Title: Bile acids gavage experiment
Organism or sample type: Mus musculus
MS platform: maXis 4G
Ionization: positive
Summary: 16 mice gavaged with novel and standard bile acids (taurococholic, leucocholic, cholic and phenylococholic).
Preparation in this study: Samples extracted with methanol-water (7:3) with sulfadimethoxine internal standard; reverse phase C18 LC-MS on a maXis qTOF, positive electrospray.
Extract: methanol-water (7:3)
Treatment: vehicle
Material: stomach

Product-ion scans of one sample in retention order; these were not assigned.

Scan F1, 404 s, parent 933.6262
above 60% of base peak: [496.528]
25-60%: [497.531]
5-25%: [184.143]
below 5%: [478.511,482.544,498.534,504.532]

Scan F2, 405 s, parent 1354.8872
above 60% of base peak: [482.543]
25-60%: [480.492,917.950]
5-25%: [438.465,439.467,481.496,483.546,522.553,523.556,875.918,918.955,919.994]
below 5%: [876.930,921.000]

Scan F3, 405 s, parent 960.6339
above 60% of base peak: [522.553]
25-60%: [482.542,523.556]
5-25%: [184.143,480.526,483.546,524.560]
below 5%: [481.528,504.534]

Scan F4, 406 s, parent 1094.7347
above 60% of base peak: [438.462]
25-60%: [439.466]
5-25%: [522.554,875.922,876.929]
below 5%: [440.469,523.562,877.926]

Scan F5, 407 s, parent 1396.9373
above 60% of base peak: [522.453,959.864]
25-60%: [480.435,523.459,960.865]
5-25%: [481.438,482.448,524.460,917.815,961.875,962.878]
below 5%: [918.811,1001.885,1002.887]

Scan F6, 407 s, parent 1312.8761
above 60% of base peak: [438.379]
5-25%: [439.385,480.427,875.758,876.766]
below 5%: [440.385,1001.851]

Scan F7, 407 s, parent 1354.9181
above 60% of base peak: [480.435]
25-60%: [481.439]
5-25%: [482.447,917.814,918.816]

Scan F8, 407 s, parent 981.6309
above 60% of base peak: [502.422]
5-25%: [104.128,443.339,480.434,481.438,503.425,504.433,544.440]
below 5%: [444.343,482.444,522.453,545.442]

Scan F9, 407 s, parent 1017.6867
above 60% of base peak: [480.435,522.452]
25-60%: [104.127,496.433]
5-25%: [184.109,481.440,482.451,497.433,502.420,503.418,504.429,523.456,544.435,545.427]

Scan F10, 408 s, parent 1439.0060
above 60% of base peak: [959.680,960.685,1001.691]
25-60%: [480.346,1002.690]
5-25%: [481.352,522.350,961.687,962.699,981.650,1003.693,1439.023]
below 5%: [523.357,1004.690]

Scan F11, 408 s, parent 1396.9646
above 60% of base peak: [959.680]
25-60%: [480.343,960.685]
5-25%: [481.349,522.352,523.357,961.685,962.687]
below 5%: [482.345,917.636]

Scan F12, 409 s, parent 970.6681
above 60% of base peak: [480.342]
25-60%: [481.347,502.324]
5-25%: [104.108,482.349,503.329,522.354,544.332,959.679,960.684]
below 5%: [496.341,530.318,545.338,961.695]

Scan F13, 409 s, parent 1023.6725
above 60% of base peak: [544.332]
25-60%: [104.107,480.341,502.325,545.338]
5-25%: [485.260,503.329,522.351,1023.671]
below 5%: [481.345,504.334,523.363,546.335,548.379]

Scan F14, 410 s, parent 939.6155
above 60% of base peak: [502.323]
25-60%: [480.341,503.330]
5-25%: [104.108,443.253,481.346,504.336]
below 5%: [438.300,443.215,444.268,445.264,482.348,502.236,505.337]

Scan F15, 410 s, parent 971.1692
above 60% of base peak: [480.340,502.324]
25-60%: [481.344]
5-25%: [482.357,496.335,503.321,504.325,522.353,530.327,532.327,544.334,959.683,960.683]
below 5%: [510.350]

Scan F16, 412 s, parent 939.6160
above 60% of base peak: [480.342]
5-25%: [104.108,481.341,502.325,503.328]
below 5%: [438.299,443.254,504.340]

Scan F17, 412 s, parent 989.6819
above 60% of base peak: [480.342,522.353]
25-60%: [104.108,523.356]
5-25%: [184.072,464.314,481.349,482.353,502.324,503.333,504.337,508.375,510.354,524.366]

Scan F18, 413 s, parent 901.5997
above 60% of base peak: [438.293,464.309]
25-60%: [465.311]
5-25%: [198.051,266.278,284.292,310.307,420.281,424.337,439.297,471.279,502.323,530.357,532.339]

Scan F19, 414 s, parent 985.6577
above 60% of base peak: [522.352]
25-60%: [480.342,523.357]
5-25%: [104.107,184.072,481.340,502.324,503.330,508.377,509.374,510.364,518.325,520.264,524.355]

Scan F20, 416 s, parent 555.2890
above 60% of base peak: [155.010]
5-25%: [98.986,109.097,123.117,184.076,185.084,198.973,199.978,239.232,243.019,263.142,313.273,317.060,461.197]

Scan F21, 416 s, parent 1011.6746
above 60% of base peak: [548.368]
25-60%: [502.326,549.373]
5-25%: [104.108,438.291,480.339,503.328,504.321,506.351,507.356,510.351,512.353,570.361,571.347]

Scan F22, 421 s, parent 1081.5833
above 60% of base peak: [313.271,337.270]
25-60%: [314.278,555.291]
5-25%: [104.104,263.234,315.274,473.268,474.268,506.358,507.289,510.358,570.342,617.254]

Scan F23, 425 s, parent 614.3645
above 60% of base peak: [158.080,341.302]
25-60%: [140.070,176.090,286.987,339.282,342.306,437.205]
5-25%: [177.092,220.038,294.069,340.295,542.315,560.336]

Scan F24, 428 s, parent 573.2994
above 60% of base peak: [313.272]
25-60%: [184.074]
5-25%: [104.107,155.011,261.035,314.276]
below 5%: [98.984,109.029,109.105,123.115,161.091,239.235,335.067,389.298]

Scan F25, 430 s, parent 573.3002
above 60% of base peak: [313.271]
25-60%: [184.072]
5-25%: [98.984,104.107,155.008,173.025,314.274]
below 5%: [95.086,119.088,125.000,185.073,239.235,261.036,335.075]

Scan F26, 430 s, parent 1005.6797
above 60% of base peak: [184.073,524.368]
25-60%: [482.321,525.368,526.284]
5-25%: [339.287,341.302,464.306,483.323,522.353,527.289]
below 5%: [342.309,504.307,526.382]

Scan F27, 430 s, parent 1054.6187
above 60% of base peak: [482.322]
25-60%: [341.305,483.324]
5-25%: [464.311,484.327]
below 5%: [216.066,310.271,310.310,342.306,421.267,485.340,504.305,546.353,574.383]

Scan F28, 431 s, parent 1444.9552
above 60% of base peak: [963.636]
25-60%: [482.321,964.645]
5-25%: [483.323,965.650]
below 5%: [484.327,966.643,1444.969]

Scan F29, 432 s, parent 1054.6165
above 60% of base peak: [482.322]
5-25%: [341.300,342.307,464.312,483.326,484.324,574.384]
below 5%: [216.065,421.260,465.321,481.349,504.300,546.356,547.350]

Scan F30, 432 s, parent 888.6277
above 60% of base peak: [482.322]
25-60%: [341.303]
5-25%: [216.060,310.310,342.305,464.308,465.313,483.326,546.349]
below 5%: [421.271,482.267,484.328,487.279,547.350]

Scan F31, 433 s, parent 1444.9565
above 60% of base peak: [482.323]
5-25%: [483.327,963.637,964.646]
below 5%: [484.328,524.383,525.372,546.347]

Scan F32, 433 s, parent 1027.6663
above 60% of base peak: [546.351]
25-60%: [547.352]
5-25%: [104.108,487.274,524.369,548.354]
below 5%: [504.304,525.369]

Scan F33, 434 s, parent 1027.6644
above 60% of base peak: [546.349]
25-60%: [547.350]
5-25%: [104.108,524.370,548.362]
below 5%: [184.074,487.284,525.359]

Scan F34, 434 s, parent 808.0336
above 60% of base peak: [546.349]
25-60%: [547.350]
5-25%: [104.108,487.275]
below 5%: [105.109,524.367,544.347,546.240,548.356]

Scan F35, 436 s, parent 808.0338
above 60% of base peak: [546.352]
25-60%: [547.352]
5-25%: [104.106,487.276,524.366,548.355]
below 5%: [488.284]

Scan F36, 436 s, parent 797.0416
above 60% of base peak: [524.369,546.350]
25-60%: [547.355]
5-25%: [104.108,184.071,487.276,525.374,526.373]
below 5%: [488.276,506.357,548.358,627.464]

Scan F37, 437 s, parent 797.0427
above 60% of base peak: [524.371,546.351]
25-60%: [525.370]
5-25%: [104.108,184.070,487.279,526.376,547.354]
below 5%: [105.112,506.354,538.388,546.285,548.355,548.387]

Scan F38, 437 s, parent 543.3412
above 60% of base peak: [487.279]
25-60%: [104.108]
5-25%: [488.282]
below 5%: [146.982,341.303]

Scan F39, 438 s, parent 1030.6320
above 60% of base peak: [524.365,546.348]
25-60%: [525.370,547.351]
5-25%: [104.107,184.074,487.276,548.347]
below 5%: [506.358,524.247,526.369,546.274,550.380]

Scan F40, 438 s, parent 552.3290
above 60% of base peak: [184.072]
5-25%: [104.109,185.075,365.305,506.352,524.371,550.382]
below 5%: [155.008,241.104,300.016,302.013,314.025,330.028,525.373]

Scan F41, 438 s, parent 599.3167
above 60% of base peak: [339.285]
25-60%: [155.009,158.080,220.032]
5-25%: [98.983,122.060,135.114,140.067,176.092,184.074,265.249,276.068,340.289,545.342]

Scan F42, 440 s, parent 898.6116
above 60% of base peak: [546.349]
25-60%: [547.354]
5-25%: [104.107,487.278,548.358]
below 5%: [488.279]

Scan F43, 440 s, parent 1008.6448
above 60% of base peak: [524.369]
25-60%: [525.373]
5-25%: [104.108,184.074,526.383,546.352]
below 5%: [506.370,529.262,547.355,548.346]

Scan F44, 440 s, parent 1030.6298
above 60% of base peak: [546.351]
25-60%: [524.369,547.356]
5-25%: [104.110,487.272,525.368,546.268,548.355,550.388]
below 5%: [184.071,491.331,526.390,572.374,681.276]

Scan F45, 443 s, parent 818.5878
above 60% of base peak: [466.327]
5-25%: [294.314,312.325,448.314,467.331]
below 5%: [155.012,198.051,295.316,313.329,335.259,392.291,423.285,449.326,468.331]

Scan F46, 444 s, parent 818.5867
above 60% of base peak: [466.327]
5-25%: [294.312,312.324,448.316,467.328,468.329]
below 5%: [142.028,155.010,295.315,313.326,335.256,392.292,423.289,449.320]

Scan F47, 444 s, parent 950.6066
above 60% of base peak: [466.327]
25-60%: [488.309]
5-25%: [294.313,312.324,445.266,448.314,467.332,468.335]
below 5%: [198.054,392.292,423.280,482.311,489.310,595.288]

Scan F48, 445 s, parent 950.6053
above 60% of base peak: [466.327]
25-60%: [467.331]
5-25%: [312.324,448.316,488.311]
below 5%: [198.054,294.314,423.281,445.267,468.332,482.322,489.314,595.291]

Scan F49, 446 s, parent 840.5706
above 60% of base peak: [488.309]
25-60%: [445.268,489.313]
5-25%: [145.997,446.278,466.329]
below 5%: [176.994,195.002,261.222,294.312,312.316,427.252,447.283,490.317]

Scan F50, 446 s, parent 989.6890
above 60% of base peak: [524.370]
25-60%: [525.373]
5-25%: [184.075,313.265,466.328,507.260,510.292,510.386,529.256]
below 5%: [104.108,448.315,467.323,506.351,508.276]

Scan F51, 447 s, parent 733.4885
above 60% of base peak: [261.220,376.252,377.256]
25-60%: [353.267,375.245,409.185]
5-25%: [184.072,313.092,339.112,378.258,381.227,382.224,410.186,411.184]

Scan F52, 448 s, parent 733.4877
above 60% of base peak: [375.250,376.252,377.254]
25-60%: [184.072,261.219,409.187]
5-25%: [243.209,257.024,313.093,353.273,378.269,381.229,410.191,411.180]

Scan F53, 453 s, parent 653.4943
above 60% of base peak: [325.232,351.248]
5-25%: [321.236,326.235,352.251]
below 5%: [126.007,158.062,161.097,209.075,257.058,285.146,298.091,322.242,343.040]

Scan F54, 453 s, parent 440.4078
above 60% of base peak: [283.261,340.319]
25-60%: [102.092,341.319,440.403]
5-25%: [85.063,266.284,284.256,300.284,301.285]
below 5%: [191.168,286.283,293.290,342.315]

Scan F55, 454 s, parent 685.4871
above 60% of base peak: [352.251,353.252]
25-60%: [237.219,351.247,354.255,357.225,357.728,358.226,385.186]
5-25%: [219.209,311.258,358.726,386.190,387.180]

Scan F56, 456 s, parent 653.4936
above 60% of base peak: [325.232,351.249]
25-60%: [326.237,352.251]
5-25%: [137.059,193.084,227.057,263.231,320.024,321.234,325.119,327.138,351.185,406.152]

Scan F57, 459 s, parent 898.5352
above 60% of base peak: [570.275]
5-25%: [237.217,421.265,465.230,483.244,484.256,571.280,572.284,706.424]
below 5%: [104.110,238.221,291.111,311.255,341.298]

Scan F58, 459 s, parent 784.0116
above 60% of base peak: [184.072]
25-60%: [237.220,329.266]
5-25%: [149.132,219.207,238.222,255.224,267.259,311.254,330.269,341.313,582.236,583.241,584.227]

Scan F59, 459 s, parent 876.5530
above 60% of base peak: [548.293]
5-25%: [207.997,341.296,461.261,549.295]
below 5%: [104.108,282.035,421.276,443.249,444.250,462.266,530.282,546.338,550.305]

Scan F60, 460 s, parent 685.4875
above 60% of base peak: [352.252,353.254,385.185]
25-60%: [237.219,311.254,351.247,354.259,387.181]
5-25%: [219.210,238.220,255.227,329.266,357.225,386.188]

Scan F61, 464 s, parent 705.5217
above 60% of base peak: [351.247,377.264]
5-25%: [184.071,352.253,378.268]
below 5%: [353.257,379.267]

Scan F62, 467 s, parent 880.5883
above 60% of base peak: [341.303]
25-60%: [421.269,526.313]
5-25%: [106.050,155.010,260.052,342.306,354.297,422.273,508.302,509.305,527.315]
below 5%: [88.041,173.020]

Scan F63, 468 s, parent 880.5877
above 60% of base peak: [341.302]
25-60%: [421.269,526.311]
5-25%: [106.050,155.010,260.052,342.306,354.299,422.273,508.301,527.315]
below 5%: [88.040,173.021,509.303]

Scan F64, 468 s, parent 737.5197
above 60% of base peak: [378.268,379.271]
25-60%: [377.265,383.245,384.242]
5-25%: [245.227,263.235,337.271,380.273,383.211,383.744,384.745,385.244,411.202]

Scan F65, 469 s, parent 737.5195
above 60% of base peak: [377.264,378.268,379.271,383.243]
25-60%: [263.235,380.272,383.745,384.241]
5-25%: [245.222,252.128,313.096,337.274,385.239,411.202]

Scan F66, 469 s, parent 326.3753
above 60% of base peak: [186.219,326.375]
5-25%: [184.205,187.226]
below 5%: [184.172,197.135]

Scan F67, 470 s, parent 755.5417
above 60% of base peak: [401.264]
25-60%: [402.267]
5-25%: [184.073,377.264]
below 5%: [378.268,403.270]

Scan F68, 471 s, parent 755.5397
above 60% of base peak: [401.264]
25-60%: [184.073,377.263,402.267]
5-25%: [378.267]
below 5%: [403.270]

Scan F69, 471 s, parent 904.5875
above 60% of base peak: [341.304,548.292]
25-60%: [342.306,421.269,526.310]
5-25%: [106.050,207.996,260.053,343.310,374.256,422.272,461.264,508.301,549.299]

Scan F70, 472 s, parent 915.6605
above 60% of base peak: [383.242]
25-60%: [263.235,337.269,383.743,384.241,384.740,411.203,560.385,560.883]
5-25%: [245.222,264.237,355.282,413.195,561.382]

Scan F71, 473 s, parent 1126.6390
above 60% of base peak: [526.309]
25-60%: [341.304,527.314]
5-25%: [106.051,342.302,421.205,421.272,508.307,509.307,528.321]
below 5%: [186.024,347.175,354.299,422.261]

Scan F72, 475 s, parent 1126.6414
above 60% of base peak: [526.311]
25-60%: [341.304,527.315]
5-25%: [106.051,342.305,421.266,422.270,508.308,509.299,528.320]
below 5%: [260.047,341.260,377.273,415.209]

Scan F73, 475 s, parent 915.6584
above 60% of base peak: [383.242]
25-60%: [263.235,383.744,384.241,411.201,560.382]
5-25%: [245.225,337.271,384.740,385.245,412.201,413.199,560.883,561.384]

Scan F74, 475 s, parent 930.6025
above 60% of base peak: [341.302]
25-60%: [342.305,421.266,526.310]
5-25%: [106.050,155.014,242.040,354.296,377.255,422.276,508.303,509.304,527.315,528.322]

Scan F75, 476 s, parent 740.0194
above 60% of base peak: [263.234,411.198]
25-60%: [245.226,413.199]
5-25%: [123.118,246.227,264.239,313.091,337.272,383.245,383.744,409.191,412.206,414.199]

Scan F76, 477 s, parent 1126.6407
above 60% of base peak: [526.313]
25-60%: [341.303,508.303,527.314]
5-25%: [106.049,342.307,354.297,421.266,509.310]
below 5%: [260.060,341.256,343.309,422.282,528.321]

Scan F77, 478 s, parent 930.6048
above 60% of base peak: [341.303]
25-60%: [421.272,508.304,526.310]
5-25%: [106.052,155.012,260.051,342.308,354.296,422.273,509.307,527.315,528.315,574.381]

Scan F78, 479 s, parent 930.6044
above 60% of base peak: [341.303]
25-60%: [421.268,526.317,574.380]
5-25%: [104.107,106.047,155.010,260.044,342.301,422.275,508.298,509.307,527.319,575.367]

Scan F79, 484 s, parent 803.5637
above 60% of base peak: [449.282]
25-60%: [337.271,377.265,450.289]
5-25%: [113.018,184.074,263.232,359.255,360.260,378.262,427.280,447.244,449.239,451.224]

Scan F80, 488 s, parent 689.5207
above 60% of base peak: [354.267,355.269,359.244]
25-60%: [353.263,356.271,359.744,360.241]
5-25%: [239.236,240.129,241.021,241.126,357.273,360.741,479.248]

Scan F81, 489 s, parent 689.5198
above 60% of base peak: [354.268,355.269]
25-60%: [353.265,356.273,359.241]
5-25%: [239.236,240.129,313.272,357.270,359.740,360.238,360.743,361.240,479.253]

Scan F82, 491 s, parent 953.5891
above 60% of base peak: [623.313]
25-60%: [624.315]
5-25%: [443.253,444.278,570.280,623.004,623.258,625.317]
below 5%: [283.017,401.268,513.281,525.349,554.198,696.496]

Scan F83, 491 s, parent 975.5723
above 60% of base peak: [645.298]
25-60%: [646.297]
5-25%: [286.989,313.278,465.239,623.315,647.299]
below 5%: [127.043,341.291,427.180,429.332,624.325,644.008,646.224]

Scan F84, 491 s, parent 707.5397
above 60% of base peak: [377.263]
5-25%: [184.074,313.272,353.265,373.207,374.212,378.267,379.265]
below 5%: [125.008,295.190,354.273,377.171,378.336,382.163]

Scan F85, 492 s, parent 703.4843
above 60% of base peak: [373.209]
25-60%: [374.212,377.267]
5-25%: [184.073]
below 5%: [353.261,371.252,375.217]

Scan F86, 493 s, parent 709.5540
above 60% of base peak: [353.264,379.280]
25-60%: [377.265]
5-25%: [354.268,378.267,380.282]
below 5%: [355.275,381.290]

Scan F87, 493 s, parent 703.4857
above 60% of base peak: [373.209]
5-25%: [184.073,374.212,377.264]
below 5%: [239.235,241.028,265.249,313.273,353.267,375.217]

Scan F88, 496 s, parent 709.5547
above 60% of base peak: [353.264,379.279]
5-25%: [354.267,380.283]
below 5%: [355.270,381.286]

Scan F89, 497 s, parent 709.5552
above 60% of base peak: [353.264,379.279]
5-25%: [354.266,380.283]
below 5%: [355.270,381.286]

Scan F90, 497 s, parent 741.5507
above 60% of base peak: [379.279,380.282,381.285]
25-60%: [382.288,385.259]
5-25%: [265.252,385.758,386.258,386.756,413.217]
below 5%: [383.290,383.755,387.259,415.214]

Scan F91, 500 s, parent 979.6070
above 60% of base peak: [623.315]
25-60%: [624.321]
5-25%: [625.321]
below 5%: [265.013,283.021,443.254,444.248,626.341]
